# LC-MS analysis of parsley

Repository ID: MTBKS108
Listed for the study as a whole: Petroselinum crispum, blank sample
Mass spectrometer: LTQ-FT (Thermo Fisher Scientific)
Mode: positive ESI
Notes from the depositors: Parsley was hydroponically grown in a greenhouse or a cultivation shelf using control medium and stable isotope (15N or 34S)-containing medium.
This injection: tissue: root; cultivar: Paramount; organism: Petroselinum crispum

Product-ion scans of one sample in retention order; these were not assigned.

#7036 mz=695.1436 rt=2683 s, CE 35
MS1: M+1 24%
large, above 50% of base peak: 271.1074
medium, 15-50%: 519.1958	609.2025
small, below 15%: 272.1327	520.2953	610.2052	651.2702	677.2296

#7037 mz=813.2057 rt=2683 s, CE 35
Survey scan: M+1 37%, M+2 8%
large, above 50% of base peak: 271.1656	519.1334	520.1380	651.2209
medium, 15-50%: 652.3036
small, below 15%: 272.1846	403.1516	433.0201	565.2696	796.5069

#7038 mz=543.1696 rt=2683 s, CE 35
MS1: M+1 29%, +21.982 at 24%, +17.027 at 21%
large, above 50% of base peak: 525.2857
medium, 15-50%: 331.9998	367.1066	524.4263	534.3130
small, below 15%: 202.0524	276.3279	313.7845	362.3860	395.3314	412.3204	414.3526	463.2829	476.7224	478.2701	498.3043	504.4319	533.3478

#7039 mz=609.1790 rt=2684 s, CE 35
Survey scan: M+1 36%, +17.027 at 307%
large, above 50% of base peak: 271.1584	590.4342	591.4420
medium, 15-50%: 225.2258	446.4122	447.4384	450.4788	543.9747	559.4732	589.3470
small, below 15%: 334.1592	357.2795	377.2932	378.2043	387.1942	520.6833	553.3933	575.0115

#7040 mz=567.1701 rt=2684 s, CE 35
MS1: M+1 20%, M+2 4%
large, above 50% of base peak: 406.3157	435.1160	549.3245	550.2537
medium, 15-50%: 213.1594	315.1783	369.1805	404.4664	405.4599	422.4802	436.0839	459.1367	481.3881	502.9614	518.0209
small, below 15%: 271.1823	360.3930	494.3845

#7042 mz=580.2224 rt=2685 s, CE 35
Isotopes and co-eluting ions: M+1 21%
large, above 50% of base peak: 225.0998
medium, 15-50%: 193.0685
small, below 15%: 169.0931	184.1017	320.9050	356.2509	390.3401	450.3629	499.4302	515.4664	517.2921	531.3900	534.0776	535.7105	558.1842	561.5933	562.3837	563.5010

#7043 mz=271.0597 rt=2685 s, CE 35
large, above 50% of base peak: 153.0177	253.2585
medium, 15-50%: 145.1311	203.0616	211.0121	225.1237	229.1541	243.1395
small, below 15%: 118.9852	120.9652	167.1215	189.1585	227.1796	230.1013	235.1820	254.2262	255.2719	262.2275

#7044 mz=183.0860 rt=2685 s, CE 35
large, above 50% of base peak: 146.9903	164.9880
small, below 15%: 68.9268	128.9972	141.9866

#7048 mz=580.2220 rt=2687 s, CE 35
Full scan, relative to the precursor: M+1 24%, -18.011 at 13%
large, above 50% of base peak: 225.1307
medium, 15-50%: 184.1125	193.1497
small, below 15%: 169.0145	356.2080	381.0487	536.1854	545.3437	561.2325	562.3276

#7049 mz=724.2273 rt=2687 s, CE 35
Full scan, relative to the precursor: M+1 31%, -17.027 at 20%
large, above 50% of base peak: 461.1259	479.0807
medium, 15-50%: 273.0233	339.1424	356.9901	443.0913
small, below 15%: 211.0769	213.1584	230.9563	318.9980	425.1721	441.2159	459.0811	476.1882	496.4656	497.2073	705.3857	706.5644

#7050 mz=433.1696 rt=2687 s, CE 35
large, above 50% of base peak: 271.0801
small, below 15%: 415.2343

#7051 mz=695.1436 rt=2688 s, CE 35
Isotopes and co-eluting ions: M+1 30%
large, above 50% of base peak: 271.1217	272.1069
medium, 15-50%: 520.2008	610.2044
small, below 15%: 273.1310	519.1855	521.2302	609.4580	611.3482	652.2719	678.2612

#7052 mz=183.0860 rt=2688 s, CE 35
large, above 50% of base peak: 146.9555	165.0629
small, below 15%: 128.9830	141.8778

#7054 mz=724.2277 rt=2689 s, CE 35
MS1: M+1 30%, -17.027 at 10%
large, above 50% of base peak: 461.0706	478.9923
medium, 15-50%: 211.0411	273.1037	339.0592	425.0370	443.0753
small, below 15%: 212.9913	230.8213	248.9047	319.1804	320.9618	357.1459	405.0787	407.2584	423.1155	441.1766	496.9774

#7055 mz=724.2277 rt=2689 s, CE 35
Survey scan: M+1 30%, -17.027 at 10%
large, above 50% of base peak: 461.1356	478.9922
medium, 15-50%: 271.1851	339.0206	357.1077	425.1083	443.0002	462.2414
small, below 15%: 211.0833	213.0525	231.0812	273.1301	319.2003	444.2510	459.3546	460.5089	480.0750	496.9546

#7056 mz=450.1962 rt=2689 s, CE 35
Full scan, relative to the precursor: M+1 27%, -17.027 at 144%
large, above 50% of base peak: 167.0350	415.1714	433.0704
medium, 15-50%: 373.2118	431.2130	432.3214
small, below 15%: 185.0476	249.0681	287.1980	329.1140	369.0764	379.2684	397.2586	413.0685	414.4405	420.1562	440.3109	441.2788

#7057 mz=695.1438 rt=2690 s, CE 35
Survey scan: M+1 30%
large, above 50% of base peak: 271.0888	272.0811
medium, 15-50%: 520.1947	610.2378
small, below 15%: 273.0394	519.2260	521.2411	609.2983	611.2570	652.2276	678.1833

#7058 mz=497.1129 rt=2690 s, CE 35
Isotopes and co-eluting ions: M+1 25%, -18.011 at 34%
large, above 50% of base peak: 264.0846	479.2094
medium, 15-50%: 218.0792	411.2251	453.3253
small, below 15%: 246.1560	282.2039	347.1457	365.2395	393.2555	425.2481	435.3318	451.3680	459.9088	461.1003	478.5037	480.2600	487.7544

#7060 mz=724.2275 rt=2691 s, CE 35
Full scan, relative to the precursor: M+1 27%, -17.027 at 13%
large, above 50% of base peak: 443.0686	461.1059	479.0020
medium, 15-50%: 211.1469	273.0673	338.9840	357.0922	425.0048	462.1794
small, below 15%: 213.0116	231.0075	248.9081	319.1415	321.1797	459.0992	460.3980	476.1431	496.8993

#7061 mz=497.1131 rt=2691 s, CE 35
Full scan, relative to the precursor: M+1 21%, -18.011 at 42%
large, above 50% of base peak: 264.1801	479.0894
medium, 15-50%: 218.0728	411.3239	453.1962
small, below 15%: 220.1882	246.1572	282.1985	287.3506	365.1821	393.2798	423.3156	435.4490	443.0327	461.2442	480.4919

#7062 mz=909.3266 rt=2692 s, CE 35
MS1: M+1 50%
large, above 50% of base peak: 639.3806	777.3863
medium, 15-50%: 303.2021	507.3318	676.3790
small, below 15%: 363.3689	406.3593	477.3690	489.3824	544.2681	585.3023	603.3576	621.4406	733.4229	759.3699

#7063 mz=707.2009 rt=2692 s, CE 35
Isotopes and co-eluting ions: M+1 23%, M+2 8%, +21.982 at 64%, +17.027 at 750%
large, above 50% of base peak: 271.1966	575.2366	689.2100
medium, 15-50%: 407.3214	421.3704	469.7062	531.3062	576.1364	578.1995	618.4970	639.0302	644.4577	662.5825	670.7035	672.3652	675.4288	688.2817
small, below 15%: 567.2443

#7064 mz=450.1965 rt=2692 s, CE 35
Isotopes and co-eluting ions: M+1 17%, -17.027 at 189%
large, above 50% of base peak: 167.0901	415.0692	433.1007
medium, 15-50%: 373.2321	396.9512	414.3100	432.4860
small, below 15%: 169.1379	185.0663	249.1029	369.2874	379.0653	385.2007	431.4533

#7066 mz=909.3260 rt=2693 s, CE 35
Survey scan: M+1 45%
large, above 50% of base peak: 639.4230	777.4856
medium, 15-50%: 303.2011	507.3614	676.2828
small, below 15%: 363.3336	406.3676	471.2699	477.3081	489.3369	526.3700	544.2272	585.3703	603.4191	621.3271	733.4567	759.4370

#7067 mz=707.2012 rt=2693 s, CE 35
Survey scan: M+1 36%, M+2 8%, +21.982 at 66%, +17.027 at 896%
large, above 50% of base peak: 271.0933	575.1699	688.5823
medium, 15-50%: 350.3262	380.3716	527.3484	544.6586	576.4056	577.1976	663.3743	671.2591	677.3505	689.2454
small, below 15%: 423.9987	521.4107	542.4033	549.4540	609.2739

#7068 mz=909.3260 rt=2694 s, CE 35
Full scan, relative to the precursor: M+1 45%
large, above 50% of base peak: 639.3846	777.3616
medium, 15-50%: 303.2189	507.3297	640.4137	676.3252	778.5176
small, below 15%: 304.2128	363.2248	471.3465	489.3682	508.3629	544.3107	585.4280	603.3404	621.3677	677.3932	733.4341

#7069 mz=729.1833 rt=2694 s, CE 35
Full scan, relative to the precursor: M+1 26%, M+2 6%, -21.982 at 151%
large, above 50% of base peak: 685.3121
medium, 15-50%: 437.2458	481.2028	641.3188	643.3289
small, below 15%: 711.4904

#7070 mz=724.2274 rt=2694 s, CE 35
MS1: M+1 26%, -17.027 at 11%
large, above 50% of base peak: 461.1362	462.0583	463.1315	480.0637	481.0322
medium, 15-50%: 211.1132	212.0332	230.9774	248.9556	338.9632	357.3054	358.1780	425.2994	443.0769	444.1495	445.1299	479.1331	497.1398

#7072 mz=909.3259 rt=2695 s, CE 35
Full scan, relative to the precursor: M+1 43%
large, above 50% of base peak: 639.3909	676.3311	777.3762
medium, 15-50%: 303.2078	507.3260	640.4846	778.4881
small, below 15%: 304.2626	363.3785	489.3246	508.3088	544.3024	585.3459	603.4006	621.4185	677.3682	733.4167	759.4172

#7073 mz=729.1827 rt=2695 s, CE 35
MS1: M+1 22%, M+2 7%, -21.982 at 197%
large, above 50% of base peak: 685.3159
medium, 15-50%: 437.2350	481.2322	641.3102	643.3373
small, below 15%: 599.3649	711.3527
